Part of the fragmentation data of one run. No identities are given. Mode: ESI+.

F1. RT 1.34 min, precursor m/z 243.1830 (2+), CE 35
(58.066, 2)
(62.060, 12)
(67.055, 2)
(81.070, 16)
(84.081, 10)
(95.086, 3)
(102.092, 100)
(103.095, 4)
(123.117, 28)
(128.108, 5)
(193.139, 2)
(243.184, 38)
(302.197, 32)
(303.201, 5)
(424.308, 6)

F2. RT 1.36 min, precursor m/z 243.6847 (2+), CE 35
(62.060, 14)
(67.055, 2)
(81.070, 18)
(84.081, 11)
(95.086, 4)
(102.092, 100)
(103.095, 5)
(123.117, 27)
(124.121, 3)
(128.108, 3)
(226.181, 5)
(243.685, 12)
(302.197, 30)
(303.201, 6)
(424.308, 5)

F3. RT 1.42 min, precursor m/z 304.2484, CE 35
(58.066, 31)
(91.055, 100)
(212.238, 29)
(304.249, 3)

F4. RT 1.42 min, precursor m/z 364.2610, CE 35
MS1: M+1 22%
(53.050, 25)
(112.896, 100)
(114.894, 54)
(289.007, 31)

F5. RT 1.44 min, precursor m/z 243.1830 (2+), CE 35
(58.065, 3)
(62.060, 14)
(81.070, 20)
(84.081, 10)
(95.086, 4)
(102.092, 100)
(103.095, 3)
(123.117, 26)
(128.107, 4)
(221.088, 2)
(243.184, 44)
(302.198, 33)
(303.201, 4)
(424.307, 6)

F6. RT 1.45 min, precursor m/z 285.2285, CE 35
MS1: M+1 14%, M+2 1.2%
(59.061, 100)

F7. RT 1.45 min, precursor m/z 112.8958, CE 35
(57.207, 23)
(57.467, 23)
(61.743, 21)
(63.678, 20)
(68.683, 23)
(68.757, 22)
(72.415, 22)
(80.094, 28)
(92.663, 25)
(98.700, 20)
(104.640, 23)
(112.896, 100)

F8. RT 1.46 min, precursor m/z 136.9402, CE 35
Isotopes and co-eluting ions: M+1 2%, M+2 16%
(51.405, 99)
(70.436, 82)
(73.863, 92)
(76.477, 97)
(78.427, 94)
(104.236, 100)
(115.215, 94)
(126.516, 98)

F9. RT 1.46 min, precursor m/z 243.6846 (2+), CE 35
(52.514, 2)
(53.742, 2)
(56.109, 3)
(58.065, 4)
(61.833, 2)
(62.060, 11)
(67.054, 4)
(75.969, 2)
(81.070, 16)
(84.081, 11)
(95.086, 3)
(97.476, 3)
(100.953, 3)
(102.092, 100)
(103.095, 5)
(110.210, 3)
(112.896, 4)
(116.965, 3)
(120.220, 3)
(123.117, 30)
(124.011, 3)
(124.121, 3)
(128.107, 4)
(173.549, 5)
(187.360, 3)
(220.824, 3)
(223.961, 3)
(243.685, 15)
(252.343, 3)
(286.717, 3)
(302.197, 31)
(303.201, 10)
(418.821, 3)
(424.306, 7)

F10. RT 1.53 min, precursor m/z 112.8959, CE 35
(83.931, 24)
(108.046, 24)
(112.896, 100)

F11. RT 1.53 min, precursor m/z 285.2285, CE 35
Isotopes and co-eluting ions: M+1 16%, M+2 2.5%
(59.061, 100)
(112.896, 3)

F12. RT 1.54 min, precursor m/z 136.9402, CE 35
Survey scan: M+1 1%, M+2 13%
(52.936, 47)
(76.025, 44)
(81.070, 100)
(105.078, 43)
(119.035, 69)

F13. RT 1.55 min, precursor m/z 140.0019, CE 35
(62.048, 99)
(69.034, 98)
(70.986, 90)
(75.892, 100)
(122.019, 100)
(125.098, 87)

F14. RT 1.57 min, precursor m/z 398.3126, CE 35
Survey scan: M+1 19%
(51.032, 8)
(56.891, 7)
(59.061, 100)
(111.090, 8)
(112.896, 31)
(114.893, 29)
(197.162, 9)
(231.077, 8)
(284.136, 10)
(314.860, 9)
(322.251, 12)
(340.262, 53)

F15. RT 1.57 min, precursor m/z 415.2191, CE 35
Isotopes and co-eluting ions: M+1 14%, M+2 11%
(112.896, 11)
(114.894, 23)
(116.892, 5)
(119.086, 52)
(197.849, 5)
(272.757, 5)
(318.395, 5)
(320.979, 5)
(415.220, 100)

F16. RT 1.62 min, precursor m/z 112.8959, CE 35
(63.031, 24)
(67.028, 23)
(69.085, 31)
(112.896, 100)

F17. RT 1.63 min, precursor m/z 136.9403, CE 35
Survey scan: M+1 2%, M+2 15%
(78.875, 100)

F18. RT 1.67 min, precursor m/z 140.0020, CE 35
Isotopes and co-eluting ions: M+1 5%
(56.974, 77)
(75.076, 100)
(78.938, 72)
(80.918, 83)
(112.111, 71)
(116.081, 96)

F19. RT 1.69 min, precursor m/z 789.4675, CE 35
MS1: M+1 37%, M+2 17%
(81.058, 5)
(82.068, 5)
(95.051, 5)
(114.893, 6)
(142.888, 6)
(170.984, 5)
(414.217, 100)
(535.421, 6)
(617.203, 7)

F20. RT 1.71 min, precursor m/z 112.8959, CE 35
(59.935, 52)
(72.915, 49)
(112.896, 100)

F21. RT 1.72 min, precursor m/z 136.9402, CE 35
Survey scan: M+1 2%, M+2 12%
(74.066, 41)
(81.070, 100)
(95.086, 49)

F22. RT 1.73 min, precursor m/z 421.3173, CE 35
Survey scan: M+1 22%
(73.918, 10)
(82.940, 9)
(86.082, 10)
(119.880, 9)
(149.976, 11)
(149.993, 17)
(150.002, 10)
(150.043, 9)
(165.077, 9)
(260.314, 12)
(263.239, 10)
(376.261, 100)
(390.799, 10)
(397.889, 10)

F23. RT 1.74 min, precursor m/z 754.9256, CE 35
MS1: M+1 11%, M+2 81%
(112.896, 80)
(114.894, 30)
(129.923, 100)
(130.907, 11)
(131.920, 48)
(146.949, 8)
(147.934, 6)
(165.899, 12)
(167.897, 8)
(213.019, 5)
(218.903, 46)
(220.900, 56)
(222.897, 22)
(232.226, 5)
(271.906, 19)
(273.904, 30)
(275.900, 10)
(324.909, 29)
(326.907, 77)
(328.904, 40)
(330.900, 6)
(377.913, 15)
(379.911, 60)
(380.316, 5)
(381.907, 51)
(383.905, 9)
(393.077, 5)
(397.251, 5)
(462.236, 5)
(482.987, 5)
(528.998, 5)
(529.102, 5)
(738.937, 5)

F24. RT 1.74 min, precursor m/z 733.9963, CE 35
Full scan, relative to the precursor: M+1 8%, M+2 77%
(55.990, 4)
(91.967, 57)
(93.964, 21)
(102.120, 2)
(108.993, 100)
(109.977, 5)
(110.991, 32)
(111.974, 3)
(126.020, 8)
(197.974, 40)
(199.971, 34)
(201.968, 8)
(216.997, 2)
(224.094, 2)
(250.977, 10)
(252.974, 17)
(254.971, 7)
(274.108, 3)
(293.262, 2)
(303.980, 27)
(305.978, 74)
(307.975, 42)
(309.972, 6)
(356.984, 12)
(358.981, 47)
(360.978, 45)
(361.002, 4)
(362.976, 9)
(456.397, 2)
(475.102, 2)
(617.205, 3)

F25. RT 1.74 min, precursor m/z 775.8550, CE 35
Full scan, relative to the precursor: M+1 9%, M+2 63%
(52.986, 9)
(127.104, 9)
(130.094, 10)
(139.889, 9)
(174.894, 11)
(186.829, 100)
(188.826, 77)
(239.832, 52)
(241.830, 99)
(243.827, 35)
(294.834, 29)
(296.830, 17)
(345.840, 17)
(347.837, 59)
(349.834, 34)
(385.964, 10)
(398.843, 19)
(400.839, 51)
(402.837, 60)
(404.836, 13)
(409.893, 11)
(444.374, 11)
(562.443, 11)
(617.194, 13)

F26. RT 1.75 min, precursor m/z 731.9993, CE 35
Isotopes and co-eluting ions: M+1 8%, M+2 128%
(50.937, 2)
(55.990, 7)
(72.039, 2)
(91.967, 63)
(93.964, 11)
(108.993, 100)
(109.977, 6)
(110.990, 20)
(126.020, 11)
(142.045, 2)
(143.832, 3)
(178.156, 2)
(197.973, 46)
(199.971, 28)
(201.968, 5)
(250.977, 12)
(252.974, 14)
(254.971, 3)
(274.961, 2)
(303.981, 47)
(305.977, 72)
(307.975, 18)
(347.118, 3)
(356.984, 26)
(358.981, 65)
(360.978, 22)
(379.907, 3)
(560.159, 3)
(569.159, 3)

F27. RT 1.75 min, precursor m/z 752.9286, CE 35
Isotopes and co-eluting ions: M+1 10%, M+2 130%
(73.987, 5)
(112.896, 77)
(114.893, 22)
(129.923, 100)
(130.907, 14)
(131.920, 14)
(218.903, 50)
(220.900, 50)
(238.772, 6)
(271.906, 25)
(273.904, 29)
(324.910, 42)
(326.907, 60)
(328.904, 22)
(376.260, 13)
(377.264, 7)
(377.912, 28)
(379.910, 63)
(381.907, 26)
(499.387, 7)

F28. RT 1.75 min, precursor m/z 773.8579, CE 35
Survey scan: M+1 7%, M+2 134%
(51.001, 13)
(62.899, 14)
(126.843, 12)
(186.829, 100)
(188.826, 72)
(203.773, 12)
(239.833, 95)
(241.830, 64)
(253.830, 12)
(286.081, 11)
(292.835, 27)
(294.833, 19)
(345.840, 32)
(347.837, 46)
(349.834, 20)
(398.244, 40)
(398.843, 23)
(400.839, 55)
(402.837, 24)
(425.702, 12)
(701.839, 13)
(707.031, 12)
(721.294, 14)

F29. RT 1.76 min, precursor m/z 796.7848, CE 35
(82.930, 12)
(143.944, 11)
(149.999, 16)
(196.867, 14)
(202.964, 11)
(260.762, 63)
(262.759, 100)
(264.756, 34)
(268.296, 12)
(313.766, 15)
(368.767, 20)
(370.763, 18)
(421.770, 28)
(423.767, 31)
(453.092, 11)
(499.538, 12)

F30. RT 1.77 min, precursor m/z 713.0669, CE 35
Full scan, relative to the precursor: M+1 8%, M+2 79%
(71.037, 16)
(73.035, 4)
(88.064, 47)
(90.061, 14)
(105.091, 4)
(107.088, 2)
(124.041, 3)
(177.044, 54)
(179.041, 61)
(181.038, 13)
(196.068, 3)
(230.047, 5)
(232.045, 10)
(234.041, 3)
(283.051, 36)
(285.048, 100)
(287.045, 53)
(289.042, 9)
(336.054, 9)
(338.052, 34)
(340.049, 28)
(342.046, 6)
(391.054, 4)
(393.052, 5)

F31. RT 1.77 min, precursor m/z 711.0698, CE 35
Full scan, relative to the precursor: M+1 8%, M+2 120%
(71.037, 14)
(88.064, 30)
(90.061, 7)
(105.090, 3)
(124.041, 2)
(177.044, 69)
(179.041, 44)
(181.038, 5)
(230.048, 5)
(232.045, 7)
(283.051, 66)
(285.048, 100)
(287.045, 24)
(336.055, 21)
(338.052, 42)
(340.049, 15)
(389.058, 3)
(391.055, 6)

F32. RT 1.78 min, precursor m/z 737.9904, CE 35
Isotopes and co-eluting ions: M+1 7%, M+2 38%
(50.918, 5)
(50.924, 6)
(55.990, 6)
(57.027, 6)
(63.941, 5)
(84.864, 5)
(87.024, 6)
(91.967, 72)
(93.964, 53)
(108.993, 100)
(110.991, 62)
(150.080, 6)
(151.907, 5)
(158.141, 5)
(170.130, 6)
(183.833, 5)
(197.973, 24)
(199.971, 59)
(201.968, 35)
(252.974, 18)
(254.971, 13)
(303.981, 13)
(305.978, 39)
(307.975, 70)
(309.972, 40)
(311.970, 7)
(358.981, 19)
(360.978, 65)
(362.975, 49)
(364.972, 20)
(404.963, 6)
(549.489, 23)
(642.932, 6)

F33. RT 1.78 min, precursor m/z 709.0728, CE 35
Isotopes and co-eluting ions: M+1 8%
(71.037, 15)
(88.064, 48)
(90.061, 5)
(105.091, 3)
(124.041, 4)
(177.044, 94)
(179.041, 29)
(194.071, 6)
(230.048, 14)
(232.045, 5)
(283.051, 100)
(285.048, 66)
(336.055, 33)
(338.052, 30)
(389.059, 4)
(391.055, 4)
(434.714, 2)

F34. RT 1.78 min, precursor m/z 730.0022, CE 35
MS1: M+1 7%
(55.990, 6)
(91.967, 60)
(93.964, 5)
(108.109, 4)
(108.993, 100)
(109.977, 7)
(110.991, 6)
(121.894, 4)
(121.899, 3)
(126.020, 7)
(147.041, 4)
(197.974, 57)
(199.971, 21)
(218.059, 4)
(250.977, 25)
(252.974, 13)
(303.981, 73)
(305.978, 56)
(356.984, 52)
(358.981, 55)
(378.814, 4)
(538.473, 4)
(620.523, 4)
(712.409, 5)

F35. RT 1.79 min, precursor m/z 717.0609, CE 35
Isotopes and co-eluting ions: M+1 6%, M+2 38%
(71.037, 8)
(73.034, 7)
(81.070, 3)
(88.064, 35)
(90.061, 22)
(105.091, 4)
(124.041, 2)
(126.038, 3)
(149.979, 3)
(149.988, 4)
(149.997, 4)
(150.006, 2)
(150.014, 3)
(177.044, 26)
(179.041, 65)
(181.038, 39)
(183.035, 6)
(196.068, 4)
(232.045, 8)
(234.042, 9)
(236.039, 2)
(283.051, 9)
(285.048, 62)
(287.045, 100)
(289.042, 52)
(291.039, 6)
(338.051, 14)
(340.049, 32)
(342.046, 22)
(344.044, 7)
(357.958, 2)
(393.052, 4)
(393.317, 2)
(395.048, 4)
(575.505, 10)
(576.509, 8)

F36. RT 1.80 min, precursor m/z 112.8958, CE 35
(66.906, 61)
(91.944, 58)
(102.102, 62)
(112.896, 100)

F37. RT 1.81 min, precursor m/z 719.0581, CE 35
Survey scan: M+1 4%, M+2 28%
(60.068, 3)
(71.037, 12)
(73.034, 9)
(88.064, 37)
(90.061, 32)
(107.087, 4)
(126.866, 4)
(158.953, 3)
(177.044, 22)
(179.041, 73)
(181.038, 57)
(183.035, 9)
(196.068, 5)
(198.065, 4)
(232.045, 5)
(234.042, 9)
(234.839, 4)
(243.883, 4)
(283.051, 6)
(285.048, 37)
(287.045, 100)
(289.042, 81)
(291.039, 17)
(338.052, 6)
(340.049, 28)
(342.046, 42)
(344.043, 19)
(395.047, 4)
(396.758, 3)
(420.685, 3)
(503.226, 3)
(532.555, 4)
(532.662, 4)
(577.514, 4)
(654.275, 5)
(690.232, 4)

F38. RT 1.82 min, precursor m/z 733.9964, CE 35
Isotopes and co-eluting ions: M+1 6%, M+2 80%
(55.990, 4)
(91.967, 62)
(93.964, 18)
(108.993, 100)
(109.977, 5)
(110.991, 32)
(112.988, 2)
(126.020, 10)
(128.017, 4)
(197.974, 38)
(199.971, 39)
(201.968, 10)
(216.997, 4)
(250.977, 11)
(252.974, 16)
(254.971, 9)
(303.980, 26)
(305.978, 70)
(307.975, 40)
(309.972, 4)
(356.984, 15)
(358.981, 53)
(360.978, 43)
(362.976, 9)

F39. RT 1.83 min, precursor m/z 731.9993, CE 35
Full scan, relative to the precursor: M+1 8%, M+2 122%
(55.990, 6)
(91.967, 63)
(93.964, 12)
(108.993, 100)
(109.977, 6)
(110.991, 21)
(126.020, 10)
(128.017, 3)
(197.974, 43)
(199.971, 28)
(201.968, 3)
(215.000, 4)
(250.977, 16)
(252.974, 15)
(254.971, 2)
(288.816, 2)
(303.981, 51)
(305.978, 72)
(307.975, 20)
(356.984, 33)
(358.981, 64)
(360.978, 23)
(432.707, 2)
(571.580, 2)

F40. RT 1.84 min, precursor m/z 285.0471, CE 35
(64.253, 43)
(67.683, 39)
(71.179, 41)
(78.072, 41)
(96.660, 41)
(138.343, 41)
(139.475, 41)
(146.507, 43)
(149.122, 42)
(154.458, 38)
(163.692, 46)
(165.330, 42)
(173.549, 100)
(182.382, 42)
(193.522, 42)

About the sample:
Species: Vibrio cholerae
Instrument: Thermo Fusion Orbitrap
Sample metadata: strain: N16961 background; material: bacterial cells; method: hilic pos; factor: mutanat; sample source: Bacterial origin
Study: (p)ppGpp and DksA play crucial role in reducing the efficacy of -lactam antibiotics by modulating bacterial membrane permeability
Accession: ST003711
